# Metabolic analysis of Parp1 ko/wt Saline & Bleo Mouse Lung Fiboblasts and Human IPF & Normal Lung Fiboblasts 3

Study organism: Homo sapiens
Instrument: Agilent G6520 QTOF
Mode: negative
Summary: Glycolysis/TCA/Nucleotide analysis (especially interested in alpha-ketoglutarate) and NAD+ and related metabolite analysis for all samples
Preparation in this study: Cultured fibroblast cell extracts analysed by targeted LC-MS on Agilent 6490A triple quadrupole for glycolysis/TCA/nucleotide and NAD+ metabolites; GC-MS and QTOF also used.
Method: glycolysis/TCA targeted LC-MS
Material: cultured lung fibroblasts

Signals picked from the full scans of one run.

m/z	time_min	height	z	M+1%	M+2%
345.013	12.80	1.9e3	-	-	-
940.003	12.80	1.9e3	-	-	-
141.016	12.85	6.5e4	-	-	-
896.015	12.85	4.4e3	-	-	-
581.957	12.85	1.9e3	-	-	-
1040.038	12.98	7.4e4	-	-	-
261.061	12.98	4.1e3	-	-	-
181.008	13.03	1.9e3	-	-	-
1040.038	13.10	7.6e4	1	30	6
261.060	13.10	5.5e3	-	-	-
807.988	13.10	3.0e3	-	-	-
151.026	13.18	1.9e3	-	-	-
273.627	13.33	2.0e3	-	-	-
261.058	13.36	2.3e3	-	-	-
273.126	13.41	5.2e3	-	-	-
256.236	13.60	1.9e3	-	-	-
145.097	13.91	5.2e3	1	12	-
286.909	14.00	1.9e3	-	-	-
333.058	14.10	4.1e3	-	-	-
154.944	14.18	1.9e3	-	-	-
287.051	14.21	4.1e3	-	-	-
208.933	14.38	2.7e3	-	-	-
232.924	14.48	3.8e3	-	-	-
286.911	14.48	2.2e3	-	-	-
996.010	14.53	8.8e4	1	22	4
1040.037	14.53	6.1e4	1	25	6
727.990	14.53	5.9e3	1	18	-
247.040	14.53	4.5e3	-	-	-
896.014	14.53	4.1e3	1	23	-
261.060	14.53	3.6e3	1	14	-
984.000	14.53	2.4e3	-	-	-
827.985	14.53	2.2e3	-	-	-
249.032	14.56	2.4e3	-	-	-
189.988	14.58	2.3e3	-	-	-
154.012	14.58	2.2e3	-	-	-
132.029	14.61	2.2e4	1	6	-
301.064	14.73	3.4e3	1	15	-
225.986	14.78	3.5e3	-	-	-
204.004	14.80	1.3e4	-	-	-
541.055	14.80	2.4e3	-	-	-
331.053	14.81	2.3e3	-	-	-
359.043	14.83	3.7e3	1	20	-
146.045	14.85	2.8e5	1	6	1
540.052	14.85	1.3e4	-	-	-
128.035	14.86	3.2e4	1	7	-
315.080	14.86	2.4e4	1	13	3
168.027	14.86	1.6e4	1	7	-
337.062	14.86	7.9e3	1	14	-
662.100	14.86	5.4e3	-	-	-
206.001	14.86	4.6e3	1	10	-
102.055	14.86	3.0e3	-	-	-
720.057	14.86	2.5e3	-	-	-
903.460	15.23	3.6e3	1	53	13
249.034	15.25	2.6e3	-	-	-
903.961	15.30	3.4e3	2	57	-
168.042	15.36	1.2e4	-	-	-
242.078	15.38	5.3e3	-	-	-
218.034	15.38	3.7e3	-	-	-
247.040	15.58	6.0e3	-	-	-
1040.039	15.65	1.0e5	1	32	6
727.992	15.65	7.9e3	1	17	-
261.059	15.65	5.9e3	-	-	-
896.017	15.65	4.2e3	-	-	-
807.988	15.65	4.0e3	-	-	-
827.985	15.65	3.0e3	-	-	-
984.003	15.65	2.5e3	-	-	-
197.970	15.88	3.3e3	-	-	-
247.086	15.88	2.0e3	-	-	-
288.119	15.91	1.6e4	1	17	4
140.011	15.93	3.2e4	-	-	-
78.959	15.93	3.8e3	-	-	-
274.103	15.96	4.0e3	1	16	-
217.990	15.96	2.3e3	-	-	-
304.114	16.01	2.0e4	1	15	-
326.096	16.03	2.0e3	-	-	-
260.088	16.06	2.2e3	-	-	-
249.036	16.20	2.4e3	-	-	-
210.931	16.26	2.6e3	-	-	-
286.910	16.28	2.8e3	1	19	52
208.934	16.30	5.1e3	-	-	-
232.924	16.35	4.3e3	1	18	-
141.017	16.36	6.8e3	1	7	-
143.046	16.50	2.7e3	-	-	-
306.075	16.51	2.3e5	-	-	-
328.057	16.51	1.7e4	-	-	-
635.139	16.53	5.0e3	1	24	15
308.074	16.55	1.4e4	-	-	-
307.078	16.56	2.8e4	-	-	-
272.088	16.56	8.9e3	1	13	-
344.031	16.56	6.4e3	-	-	-
329.060	16.60	2.3e3	-	-	-
249.033	16.71	2.1e3	-	-	-
295.041	16.75	2.0e3	-	-	-
526.163	16.90	1.6e4	1	30	11
217.083	16.91	3.3e3	-	-	-
231.094	16.91	2.1e3	-	-	-
328.114	16.95	5.6e4	1	16	3
305.097	16.96	3.1e3	-	-	-
399.044	16.96	2.7e3	-	-	-
189.052	16.98	2.7e3	-	-	-
303.083	17.01	2.4e3	-	-	-
188.055	17.03	4.0e3	-	-	-
231.064	17.03	3.9e3	-	-	-
309.107	17.03	2.8e3	-	-	-
210.028	17.05	3.5e3	-	-	-
174.041	17.06	3.6e3	-	-	-
218.067	17.06	2.7e3	-	-	-
307.111	17.08	2.7e4	1	19	-
229.135	17.08	4.7e3	1	21	-
187.096	17.08	2.3e3	-	-	-
333.091	17.08	2.0e3	-	-	-
289.102	17.10	5.3e3	-	-	-
211.002	17.10	2.8e3	-	-	-
980.016	17.11	1.7e6	1	22	4
119.036	17.11	3.1e5	1	7	-
805.986	17.11	2.9e5	1	17	3
1040.040	17.11	2.3e5	1	27	5
880.021	17.11	4.1e4	1	19	5
705.990	17.11	3.9e4	1	14	3
151.055	17.11	1.1e4	-	-	-
1030.011	17.11	9.9e3	1	25	-
1062.018	17.11	5.4e3	1	29	-
691.975	17.11	5.3e3	-	-	-
605.996	17.11	5.0e3	-	-	-
305.021	17.11	4.2e3	-	-	-
387.023	17.11	3.6e3	-	-	-
785.979	17.11	3.4e3	-	-	-
940.002	17.11	3.2e3	1	27	-
345.015	17.11	2.9e3	-	-	-
908.051	17.11	2.9e3	1	23	-
603.956	17.11	2.4e3	-	-	-
427.015	17.11	2.3e3	-	-	-
1090.030	17.11	2.3e3	-	-	-
693.971	17.11	2.0e3	-	-	-
171.137	17.11	1.9e3	-	-	-
509.017	17.11	1.9e3	-	-	-
1005.975	17.11	1.9e3	1	37	-
996.013	17.15	3.8e5	1	30	6
956.974	17.15	5.1e4	-	-	-
983.001	17.15	3.9e4	1	19	-
727.993	17.15	3.3e4	1	15	-
966.996	17.15	3.0e4	1	21	4
896.016	17.15	2.9e4	1	18	-
855.976	17.15	1.2e4	1	20	33
827.986	17.15	1.1e4	1	18	-
1072.057	17.15	9.9e3	-	-	-
1176.234	17.15	9.3e3	1	40	-
581.957	17.15	6.5e3	-	-	-
1033.987	17.15	5.4e3	1	24	-
978.977	17.15	5.0e3	-	-	-
1046.006	17.15	3.6e3	1	18	-
1174.218	17.15	2.2e3	-	-	-
281.247	17.15	2.1e3	-	-	-
796.021	17.15	2.0e3	-	-	-
134.017	17.18	3.4e3	-	-	-
147.030	17.18	2.4e3	-	-	-
613.138	17.20	2.4e3	1	32	-
115.003	17.23	1.5e4	1	6	-
959.984	17.23	2.2e3	-	-	-
112.040	17.23	2.1e3	-	-	-
133.013	17.25	6.7e4	-	-	-
117.018	17.25	2.8e3	-	-	-
71.014	17.26	3.0e3	-	-	-
171.005	17.33	7.4e3	-	-	-
896.013	17.33	3.9e3	-	-	-
229.011	17.35	2.7e4	1	6	-
236.987	17.38	4.1e3	-	-	-
138.979	17.38	3.6e3	-	-	-
96.968	17.40	7.4e3	-	-	-
489.039	17.40	2.3e3	-	-	-
459.030	17.40	2.2e3	-	-	-
306.989	17.40	2.0e3	-	-	-
495.059	17.40	1.9e3	-	-	-
265.041	17.41	2.2e4	-	-	-
353.048	17.43	5.0e4	1	21	8
289.032	17.43	5.3e3	-	-	-
259.021	17.45	3.2e4	1	9	-
326.978	17.45	5.0e3	-	-	-
525.068	17.45	2.1e3	-	-	-
174.941	17.48	2.6e3	-	-	-
356.989	17.50	4.6e3	1	10	-
784.147	17.53	2.5e3	1	46	-
606.071	17.55	2.4e4	1	21	7
322.043	17.55	8.0e3	-	-	-
288.949	17.56	2.7e3	-	-	-
565.045	17.58	2.4e4	1	19	6
664.115	17.58	2.8e3	1	27	-
587.025	17.60	2.1e3	-	-	-
168.989	17.60	2.0e3	-	-	-
305.044	17.61	1.9e3	-	-	-
603.000	17.61	1.9e3	-	-	-
333.089	17.63	4.7e3	1	27	-
425.078	17.65	2.7e3	-	-	-
444.022	17.65	2.3e3	-	-	-
255.112	17.70	4.1e3	-	-	-
419.986	17.70	2.6e3	-	-	-
404.013	17.71	3.1e3	-	-	-
693.116	17.71	3.0e3	1	25	-
346.054	17.73	7.2e4	1	14	-
348.066	17.73	2.0e3	-	-	-
165.018	17.75	3.3e3	1	20	-
247.041	17.75	2.8e3	-	-	-
670.089	17.75	2.0e3	1	33	-
217.002	17.76	4.3e3	-	-	-
232.923	17.76	2.2e3	-	-	-
424.030	17.76	1.9e3	-	-	-
323.027	17.81	3.3e4	1	13	4
121.029	17.83	3.4e3	-	-	-
444.030	17.88	3.0e3	1	17	-
421.001	17.91	2.0e3	-	-	-
112.937	17.93	2.3e3	-	-	-
174.946	18.00	1.2e4	-	-	-
234.913	18.01	3.0e3	-	-	-
194.943	18.01	2.2e3	-	-	-
312.891	18.03	2.0e3	-	-	-
252.922	18.03	2.0e3	-	-	-
176.938	18.05	2.2e3	-	-	-
134.864	18.16	1.9e3	-	-	-
232.923	18.18	4.4e3	-	-	-
286.912	18.18	2.5e3	-	-	-
208.934	18.28	4.8e3	-	-	-
247.040	18.36	3.7e3	-	-	-
136.891	18.40	5.6e3	-	-	-
135.893	18.40	2.5e3	-	-	-
194.905	18.41	6.7e3	-	-	-
611.143	18.43	5.1e3	1	30	-
134.893	18.48	1.5e4	-	-	-
363.051	18.58	1.9e3	1	19	-
362.049	18.63	1.2e4	-	-	-
457.156	18.73	2.0e4	1	23	6
261.066	18.75	2.2e3	-	-	-
210.931	18.81	2.0e3	-	-	-
132.867	18.83	2.6e3	-	-	-
249.035	18.85	2.0e3	-	-	-
896.015	18.86	5.0e3	-	-	-
210.929	18.91	2.2e3	-	-	-
343.072	18.98	2.6e3	-	-	-
347.038	19.00	2.1e4	1	14	3
343.070	19.00	2.4e3	-	-	-
286.910	19.01	2.3e3	-	-	-
247.041	19.03	4.3e3	-	-	-
996.012	19.10	2.4e5	1	25	5
119.036	19.10	1.5e5	1	7	-
805.984	19.10	1.2e5	1	17	2
1040.037	19.10	6.4e4	1	26	5
982.998	19.10	2.2e4	1	20	-
705.990	19.10	2.0e4	1	15	3
727.992	19.10	1.7e4	1	15	-
966.995	19.10	1.6e4	1	20	5
896.015	19.10	1.3e4	1	24	-
827.985	19.10	6.2e3	1	21	-
1176.234	19.10	4.8e3	1	37	-
59.014	19.10	4.6e3	-	-	-
691.974	19.10	3.5e3	1	21	33
581.957	19.10	3.5e3	-	-	-
151.054	19.10	3.5e3	-	-	-
605.996	19.10	3.4e3	1	13	-
261.061	19.10	3.3e3	1	20	-
1033.986	19.10	3.3e3	1	29	-
978.976	19.10	2.8e3	-	-	-
959.992	19.10	2.3e3	-	-	-
256.235	19.10	1.9e3	-	-	-
780.026	19.10	1.9e3	1	21	-
275.016	19.15	8.6e3	1	8	-
116.025	19.28	6.9e3	-	-	-
111.008	19.30	4.8e3	-	-	-
294.992	19.31	4.6e3	-	-	-
191.019	19.36	9.2e4	1	8	2
197.039	19.36	5.5e4	-	-	-
301.012	19.38	2.4e3	-	-	-
996.011	19.45	2.1e5	1	22	4
141.016	19.45	1.7e4	1	5	-
727.992	19.45	1.4e4	1	16	-
966.995	19.45	1.1e4	-	-	-
896.014	19.45	9.1e3	1	22	-
827.985	19.45	5.1e3	1	19	-
1176.234	19.45	4.0e3	1	46	-
984.000	19.45	3.7e3	-	-	-
691.975	19.45	3.2e3	1	21	-
581.954	19.45	2.7e3	-	-	-
184.985	19.48	4.8e3	-	-	-
173.005	19.48	3.6e3	-	-	-
579.025	19.53	7.0e3	1	21	10
129.019	19.53	3.6e3	-	-	-
727.991	19.61	6.2e3	-	-	-
896.015	19.61	3.6e3	1	21	-
249.035	19.63	2.1e3	-	-	-
402.009	19.71	5.5e3	-	-	-
248.972	19.76	2.4e3	-	-	-
156.989	20.01	1.9e3	-	-	-
249.034	20.03	1.9e3	-	-	-
402.993	20.05	1.5e4	1	14	-
440.949	20.06	3.2e3	1	19	17
426.020	20.10	4.7e4	1	14	3
441.038	20.10	4.7e3	-	-	-
463.975	20.13	8.4e3	-	-	-
448.001	20.13	2.5e3	1	15	-
440.130	20.20	3.6e3	-	-	-
286.913	20.38	2.4e3	-	-	-
360.969	20.60	3.0e3	-	-	-
368.997	20.60	2.7e3	-	-	-
338.987	20.63	3.7e4	1	7	3
376.943	20.63	1.1e4	1	8	12
210.927	20.73	3.5e3	-	-	-
258.920	20.75	1.9e3	-	-	-
286.912	20.76	2.7e3	-	-	-
442.015	20.88	1.0e4	1	15	-
479.971	20.93	2.0e3	-	-	-
249.036	21.15	2.2e3	-	-	-
247.040	21.26	4.8e3	1	15	-
174.954	21.35	2.1e3	-	-	-
481.974	21.43	5.3e3	-	-	-
286.911	21.55	3.5e3	-	-	-
996.010	21.61	9.2e4	1	23	4
727.990	21.61	6.1e3	1	12	-
896.015	21.61	4.8e3	1	24	-
827.985	21.61	2.6e3	-	-	-
174.953	21.63	2.1e3	-	-	-
482.959	21.75	1.3e4	1	13	-
520.915	21.75	4.1e3	1	15	15
402.993	21.75	3.2e3	1	15	-
544.944	21.88	1.9e3	-	-	-
505.986	21.90	4.5e4	1	14	-
581.903	21.90	2.5e3	-	-	-
426.020	21.91	8.9e3	-	-	-
527.967	21.91	3.1e3	1	19	-
896.016	21.91	2.9e3	1	24	-
543.942	21.93	1.2e4	-	-	-
959.991	21.93	2.1e3	-	-	-
210.929	22.15	3.9e3	-	-	-
173.957	22.16	2.1e3	-	-	-
997.012	22.43	2.5e4	-	-	-
896.013	22.43	4.4e3	-	-	-
210.927	22.53	3.7e3	-	-	-
442.015	22.68	2.5e3	1	18	-
559.939	22.68	2.1e3	-	-	-
559.936	22.70	2.4e3	-	-	-
521.981	22.73	8.3e3	1	14	6
896.015	22.80	2.6e3	-	-	-
996.010	22.95	8.7e4	1	26	5
727.991	22.95	6.0e3	1	18	-
827.984	22.95	2.1e3	-	-	-
1040.037	22.96	4.6e4	1	27	6
896.013	22.96	3.7e3	1	23	-
1176.233	22.96	2.1e3	1	44	-
210.930	23.96	4.4e3	-	-	-
312.907	24.31	2.0e3	-	-	-
258.920	24.48	4.4e3	-	-	-
896.015	24.53	3.3e3	-	-	-
336.897	24.55	2.6e3	-	-	-
330.916	24.65	2.4e3	-	-	-
174.955	24.86	2.7e3	-	-	-
959.999	24.91	2.3e3	1	25	-
997.012	24.93	2.4e4	1	20	-
727.992	24.93	6.4e3	1	16	-
896.014	24.93	4.4e3	-	-	-
261.057	24.93	2.1e3	-	-	-
984.003	24.93	1.9e3	-	-	-
996.011	25.36	1.1e5	-	-	-
1176.231	25.46	3.0e3	1	30	-
232.924	25.55	6.6e3	1	18	-
330.914	25.81	1.9e3	-	-	-
896.015	25.85	3.1e3	-	-	-
1176.234	25.85	2.6e3	-	-	-
827.983	25.85	2.4e3	-	-	-
312.907	25.86	2.1e3	-	-	-
208.934	25.95	8.3e3	-	-	-
174.955	26.00	2.9e3	-	-	-
172.957	26.71	2.2e4	-	-	-
154.946	26.73	1.2e4	-	-	-
136.936	26.85	3.0e3	-	-	-
173.957	26.85	2.9e3	-	-	-
896.017	26.86	2.4e3	1	27	-
235.180	27.08	2.7e3	-	-	-
241.216	27.18	3.0e3	-	-	-
255.232	27.25	3.1e4	1	20	3
311.168	27.26	3.9e3	1	24	-
176.044	27.26	1.9e3	-	-	-
997.012	27.38	3.2e4	1	17	3
896.016	27.38	5.3e3	-	-	-
827.985	27.38	3.2e3	1	20	-
1176.235	27.38	2.7e3	1	52	-
984.005	27.40	2.1e3	-	-	-
261.056	27.46	2.6e3	-	-	-
983.997	27.46	2.2e3	-	-	-
261.058	27.61	2.7e3	-	-	-
983.999	27.93	2.0e3	-	-	-
249.035	27.98	3.2e3	-	-	-
293.178	27.98	2.1e3	1	18	-
128.034	28.55	2.0e3	-	-	-
217.002	29.18	4.5e3	-	-	-
286.911	29.36	2.1e3	-	-	-
728.993	29.45	2.1e3	-	-	-
1033.986	29.53	4.5e3	-	-	-
959.978	29.63	3.1e3	1	20	-
691.974	29.63	2.3e3	-	-	-
134.894	29.65	2.1e3	-	-	-
955.971	29.70	2.7e5	1	19	32
119.036	29.70	2.0e5	1	7	-
996.010	29.70	1.9e5	1	22	4
